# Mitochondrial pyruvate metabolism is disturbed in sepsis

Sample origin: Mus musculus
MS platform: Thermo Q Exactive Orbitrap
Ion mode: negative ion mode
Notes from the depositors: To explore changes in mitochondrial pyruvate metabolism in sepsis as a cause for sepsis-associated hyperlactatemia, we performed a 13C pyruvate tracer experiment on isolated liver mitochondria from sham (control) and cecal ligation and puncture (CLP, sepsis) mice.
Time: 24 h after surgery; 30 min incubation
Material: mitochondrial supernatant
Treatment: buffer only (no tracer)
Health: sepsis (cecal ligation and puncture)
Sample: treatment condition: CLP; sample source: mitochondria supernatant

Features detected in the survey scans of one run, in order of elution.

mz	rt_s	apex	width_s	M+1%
173.009	879	5.0e5	28	-
141.056	880	2.6e6	112	-
254.139	880	4.4e5	99	-
97.066	880	6.4e5	46	-
116.983	883	5.1e5	31	-
147.030	884	2.6e6	4	-
159.066	885	2.1e6	61	9
156.067	885	1.2e6	45	-
188.913	885	3.7e5	26	-
155.035	885	3.6e5	31	-
89.991	886	3.0e5	26	-
226.144	887	3.3e6	123	-
170.991	887	8.8e5	34	-
284.110	888	5.3e5	54	-
113.061	889	1.3e6	47	-
171.910	889	4.1e5	35	-
147.030	890	2.3e6	9	-
145.051	891	4.9e6	45	7
153.056	891	1.4e6	189	-
440.049	891	7.6e5	17	-
209.137	891	4.0e5	56	-
236.129	891	3.2e5	84	-
200.129	892	2.1e6	77	-
99.006	892	6.4e5	195	-
142.022	892	3.4e5	23	-
442.047	892	3.0e5	16	-
141.019	894	4.6e6	2	-
171.030	894	3.0e5	20	-
97.029	894	2.3e6	26	-
196.954	894	3.0e5	21	-
71.014	896	8.7e5	49	-
224.056	897	3.2e6	29	11
237.074	898	5.2e5	38	-
147.030	900	2.1e6	8	-
111.082	901	9.1e6	44	8
155.002	901	7.0e6	50	-
141.019	901	4.7e6	2	-
94.030	901	2.5e6	1301	-
113.022	901	1.3e6	194	-
147.020	901	8.4e5	602	-
118.030	901	7.9e5	655	-
119.025	901	3.7e5	140	-
171.030	901	2.9e5	12	-
250.108	901	4.3e5	45	-
173.909	902	3.1e5	53	-
158.893	902	4.3e5	57	-
205.035	903	1.9e6	24	-
141.019	904	3.0e6	2	-
194.082	908	3.6e5	416	-
257.103	908	4.6e5	36	-
227.090	908	3.7e5	35	-
177.040	910	1.4e6	46	-
167.035	911	4.4e5	34	-
185.009	912	7.8e5	27	-
353.160	912	3.0e5	8	-
229.127	914	3.2e5	32	-
300.180	915	1.1e6	63	-
244.155	916	6.5e5	127	-
144.045	916	3.5e5	50	-
240.160	916	8.3e5	63	-
140.035	916	7.5e5	32	-
180.066	916	4.7e5	53	-
208.134	917	2.9e6	104	-
182.988	917	3.6e5	84	-
284.149	918	3.0e5	75	-
286.238	920	6.4e5	59	20
200.093	921	3.6e6	41	9
186.113	922	1.8e6	104	-
353.160	922	3.0e5	13	-
165.019	923	5.1e5	32	-
170.119	926	2.7e6	125	-
136.077	928	7.1e5	161	-
228.123	929	2.5e6	34	-
127.076	929	1.9e6	118	-
219.050	929	6.7e5	45	-
272.113	929	1.7e6	35	15
125.061	930	3.1e6	36	9
79.019	930	3.1e5	35	-
185.082	933	8.3e5	201	-
116.929	936	3.6e5	2	-
156.103	936	5.5e6	223	-
143.035	937	9.3e6	31	7
99.045	937	1.9e6	31	6
280.158	939	9.8e5	31	-
273.181	942	4.2e5	55	-
239.079	943	3.7e5	30	-
269.121	944	3.6e6	32	5
147.030	945	1.1e6	4	-
226.072	947	2.5e6	31	-
161.009	947	3.6e5	23	-
121.029	950	4.5e6	52	9
147.030	950	1.1e6	8	-
173.009	952	3.3e6	24	6
156.103	960	6.3e6	47	-
147.030	960	1.1e6	3	-
101.061	960	8.4e5	65	-
116.921	965	3.4e6	40	-
147.030	966	1.2e6	10	-
259.202	966	3.2e5	63	-
99.082	970	8.5e5	53	-
131.071	972	2.0e6	49	-
154.087	973	2.2e6	98	-
173.101	973	7.5e5	41	-
353.160	975	3.6e5	272	-
172.098	977	8.5e6	40	-
128.108	977	3.7e5	41	-
246.980	979	3.2e5	121	-
181.009	980	4.3e5	330	-
271.202	981	4.0e5	73	-
352.156	983	2.7e6	388	-
175.061	986	8.3e6	10	-
100.934	987	7.9e6	10	-
151.040	988	6.4e5	528	-
175.061	989	9.2e6	10	7
270.134	989	2.8e6	59	14
198.113	989	1.6e6	73	-
87.045	989	8.7e5	5	-
300.107	989	4.7e5	34	-
239.089	989	6.0e5	39	-
369.274	990	4.9e5	56	24
289.184	993	5.3e5	86	-
111.082	995	5.9e6	25	-
191.019	996	5.5e6	6	7
147.030	996	1.1e6	16	-
288.180	998	3.6e6	100	-
139.040	998	3.0e5	493	-
175.061	999	7.9e6	6	-
191.020	999	7.0e6	33	-
115.040	999	6.0e6	182	-
224.129	999	3.6e6	42	12
147.030	999	1.1e6	4	-
112.085	1000	4.5e5	39	-
260.105	1000	4.5e5	40	-
241.105	1002	6.9e5	40	15
160.106	1006	3.7e6	41	-
160.033	1008	6.4e5	34	-
258.134	1011	2.0e6	47	-
159.030	1012	9.9e6	35	-
97.029	1012	1.0e6	42	-
125.024	1013	9.3e5	69	-
189.040	1014	3.3e5	27	-
147.030	1023	1.1e6	16	-
147.030	1027	1.1e6	14	-
284.113	1027	8.8e5	38	-
100.934	1029	7.4e6	10	-
130.059	1030	8.0e5	70	-
116.072	1033	3.3e5	41	-
144.067	1035	6.2e6	42	7
226.069	1035	8.1e5	39	-
286.238	1037	3.8e5	48	-
147.030	1042	1.0e6	9	-
170.082	1043	7.9e6	48	-
145.087	1044	8.3e6	19	-
171.086	1049	6.6e5	46	-
145.087	1050	1.0e7	6	-
286.128	1050	1.1e6	52	-
147.030	1050	1.1e6	24	-
282.097	1051	8.1e5	34	15
141.019	1051	5.3e5	8	-
100.934	1062	8.1e6	34	-
238.071	1065	4.1e5	34	-
175.097	1066	7.6e6	44	9
187.097	1066	4.7e6	41	9
143.108	1066	4.2e6	36	7
286.165	1066	2.7e6	57	-
165.019	1066	1.9e6	26	-
182.118	1066	1.7e6	50	10
159.066	1066	1.4e6	66	8
167.035	1066	1.3e6	24	-
274.165	1066	1.2e6	57	15
180.103	1066	9.0e5	74	-
236.092	1066	5.2e5	49	-
303.191	1066	4.3e5	76	-
138.092	1067	3.2e5	82	-
129.056	1074	9.9e6	9	-
287.168	1074	3.6e5	50	-
100.934	1074	8.0e6	6	-
157.051	1074	1.7e6	35	-
147.030	1074	1.0e6	8	-
368.152	1074	4.3e5	382	-
128.108	1075	7.9e5	41	-
205.035	1079	4.2e5	31	-
147.030	1079	9.4e5	3	-
145.087	1081	3.4e6	108	-
147.030	1084	1.0e6	10	-
243.123	1092	4.1e5	38	-
243.171	1092	3.6e5	75	-
147.030	1094	1.0e6	9	-
155.002	1094	5.6e6	134	-
143.071	1101	2.7e6	54	-
137.024	1102	1.1e6	36	-
195.150	1102	6.0e5	46	-
228.087	1106	5.5e5	55	-
147.030	1106	9.8e5	2	-
219.087	1114	3.5e5	31	-
203.092	1114	3.4e5	48	-
154.051	1117	1.1e6	34	-
230.139	1118	6.9e5	84	-
187.117	1122	4.3e5	44	-
186.113	1125	4.0e6	50	-
147.030	1125	1.1e6	13	-
231.087	1125	4.4e5	32	-
147.030	1127	1.1e6	5	-
282.170	1127	3.4e5	50	-
99.006	1131	5.2e5	173	-
169.012	1131	3.3e5	154	-
155.002	1131	5.9e6	19	-
131.046	1134	5.2e5	54	-
212.092	1135	1.1e6	133	-
260.186	1138	3.6e5	65	-
225.160	1139	4.3e5	40	-
273.181	1142	3.5e5	103	-
155.002	1149	5.6e6	146	-
178.087	1149	1.4e6	48	12
296.185	1150	6.0e5	81	-
147.030	1153	1.2e6	10	-
221.139	1156	3.4e5	80	-
239.089	1156	3.1e5	42	-
158.090	1156	9.7e5	62	-
99.082	1157	1.2e6	34	-
260.149	1161	1.2e6	72	-
169.062	1161	9.3e5	27	-
171.066	1166	6.7e6	15	-
100.934	1166	7.9e6	122	-
240.087	1166	6.2e5	40	-
285.181	1167	5.7e5	53	-
282.133	1167	5.8e5	33	-
239.139	1168	1.2e6	37	-
163.040	1168	6.8e5	35	-
172.070	1168	6.0e5	24	-
272.186	1168	3.5e5	63	-
113.097	1169	5.0e6	6	-
171.066	1171	5.8e6	13	-
172.098	1173	5.0e6	134	8
147.030	1173	1.2e6	2	-
147.030	1175	1.2e6	2	-
103.040	1176	5.7e6	192	-
147.030	1179	1.3e6	4	-
286.238	1179	8.7e5	55	-
199.097	1181	5.2e5	41	-
187.097	1182	5.7e6	28	10
222.149	1182	6.2e5	93	-
203.128	1184	6.7e5	77	-
147.030	1184	1.3e6	6	-
97.066	1184	3.9e5	41	-
161.045	1185	4.0e6	1001	-
136.048	1185	4.5e5	19	-
85.066	1185	3.0e5	30	-
180.066	1185	4.4e5	51	-
195.100	1186	7.5e5	26	-
135.045	1187	5.3e6	21	-
147.030	1187	1.4e6	6	-
163.004	1194	3.0e5	9	-
171.103	1195	4.6e6	38	-
250.108	1195	4.1e6	35	-
252.087	1195	4.6e5	26	-
147.030	1197	1.2e6	8	-
251.111	1197	5.8e5	33	-
172.106	1197	4.3e5	34	-
185.129	1197	4.1e5	38	-
187.117	1199	3.8e5	35	-
186.113	1200	3.9e6	37	-
353.160	1202	3.3e5	8	-
100.077	1204	4.9e5	25	-
147.041	1205	1.3e6	26	-
147.030	1206	1.3e6	4	-
214.108	1208	2.9e6	48	12
169.087	1208	1.4e6	113	12
256.227	1212	8.9e5	42	18
125.097	1212	8.8e5	87	-
353.160	1212	3.0e5	6	-
154.124	1213	1.1e6	24	-
399.321	1213	3.1e5	30	-
147.030	1215	1.3e6	5	-
147.030	1221	1.2e6	7	-
246.170	1221	3.2e5	50	-
290.196	1222	3.6e5	93	-
224.165	1222	3.1e5	39	-
200.129	1224	4.6e6	31	11
189.077	1224	6.1e5	41	-
147.030	1228	1.3e6	14	-
287.196	1228	4.1e5	81	-
298.201	1231	4.9e5	41	-
227.176	1232	3.9e5	65	-
137.061	1232	3.0e5	78	-
182.118	1239	6.8e6	39	-
272.113	1240	1.3e6	51	-
295.201	1242	9.7e5	28	-
159.106	1242	6.5e5	8	-
159.099	1244	9.0e5	10	-
219.102	1245	3.5e5	25	-
183.122	1246	7.8e5	36	-
319.211	1246	3.8e5	14	-
241.105	1248	1.8e6	22	-
160.109	1248	3.5e5	23	-
142.124	1249	9.1e6	5	-
159.106	1249	8.6e5	13	-
243.142	1249	4.7e5	34	-
369.175	1249	3.3e5	20	-
179.035	1250	3.0e5	39	-
159.107	1250	4.0e5	17	-
124.113	1252	3.4e5	22	-
147.030	1254	1.2e6	47	-
168.103	1254	9.2e5	53	-
184.098	1255	3.9e6	27	9
122.061	1255	8.4e5	54	-
137.085	1255	7.7e5	24	-
168.066	1255	1.3e6	64	-
126.092	1255	4.9e5	40	-
339.227	1257	2.2e6	25	21
253.119	1257	8.9e5	21	-
280.210	1257	6.3e5	27	-
279.207	1258	3.7e6	26	-
314.215	1260	3.0e5	32	-
186.113	1260	8.0e6	32	10
256.118	1260	2.5e6	60	13
353.160	1262	3.1e5	30	-
216.087	1262	3.3e5	31	-
355.222	1262	3.1e5	25	-
313.212	1264	1.7e6	31	-
144.103	1265	9.0e5	120	-
253.191	1265	7.6e5	31	-
252.087	1265	4.5e5	31	-
185.028	1266	5.6e6	30	-
213.169	1266	5.9e5	31	-
272.186	1268	2.0e6	34	-
189.113	1268	4.0e5	17	-
186.031	1270	5.4e5	29	-
212.165	1271	4.2e6	35	-
302.196	1271	7.3e5	41	-
326.196	1275	1.2e6	30	-
312.180	1275	8.9e5	26	19
252.123	1276	1.5e6	31	-
187.061	1276	9.7e5	58	-
243.123	1276	7.7e5	23	-
353.159	1276	3.1e5	11	-
227.128	1277	2.4e6	21	-
287.241	1279	3.6e5	27	-
228.131	1279	3.2e5	20	-
239.089	1280	9.3e5	19	-
286.238	1280	2.1e6	30	-
271.202	1280	3.1e5	121	-
241.108	1280	2.9e5	25	-
100.934	1281	9.2e6	181	-
246.134	1281	8.9e5	22	-
215.092	1281	6.0e5	18	-
113.097	1282	9.0e6	20	-
198.077	1282	4.0e5	271	-
114.100	1283	7.0e5	19	-
245.139	1283	4.8e5	34	-
226.072	1283	3.3e5	87	-
87.009	1284	6.5e6	373	-
116.921	1284	3.8e6	214	-
143.071	1284	3.0e6	25	7
214.144	1284	2.5e6	23	13
269.113	1284	7.5e5	23	-
367.160	1284	3.9e5	15	-
115.040	1285	4.9e6	273	-
271.154	1285	6.6e5	41	-
197.082	1285	3.4e5	21	-
147.030	1287	8.5e5	15	-
214.108	1288	2.6e6	35	12
244.118	1288	1.3e6	29	14
313.248	1288	3.3e5	27	-
245.158	1290	1.7e6	18	-
130.087	1291	6.5e5	72	-
371.290	1291	3.5e5	32	-
174.077	1293	7.0e5	19	-
298.237	1296	6.7e5	24	-
173.082	1297	3.5e6	23	-
298.128	1297	7.2e5	39	-
287.168	1297	3.4e5	87	-
257.150	1298	4.1e5	80	-
209.137	1298	3.4e5	38	-
174.085	1299	3.3e5	19	-
213.132	1302	3.9e6	18	-
147.030	1302	6.5e5	9	-
265.130	1302	4.1e5	19	-
294.131	1303	3.7e5	17	-
241.107	1304	3.0e5	4	-
128.108	1304	2.0e6	24	8
216.124	1304	1.2e6	20	-
242.103	1304	8.9e5	48	-
184.098	1305	4.7e6	23	9
171.103	1306	5.8e6	38	9
441.296	1306	5.6e5	16	-
464.104	1308	7.2e5	44	-
422.202	1308	4.1e5	19	-
268.227	1308	3.6e5	20	-
395.148	1308	7.2e5	56	-
297.217	1309	3.5e5	30	-
192.139	1310	1.7e6	25	-
317.206	1310	5.5e5	31	-
388.269	1310	3.8e5	36	-
266.133	1310	3.5e5	23	-
275.168	1310	3.0e5	24	-
230.139	1314	1.4e6	24	-
274.165	1315	2.0e6	28	-
280.154	1315	1.0e6	33	17
264.136	1315	9.5e5	24	-
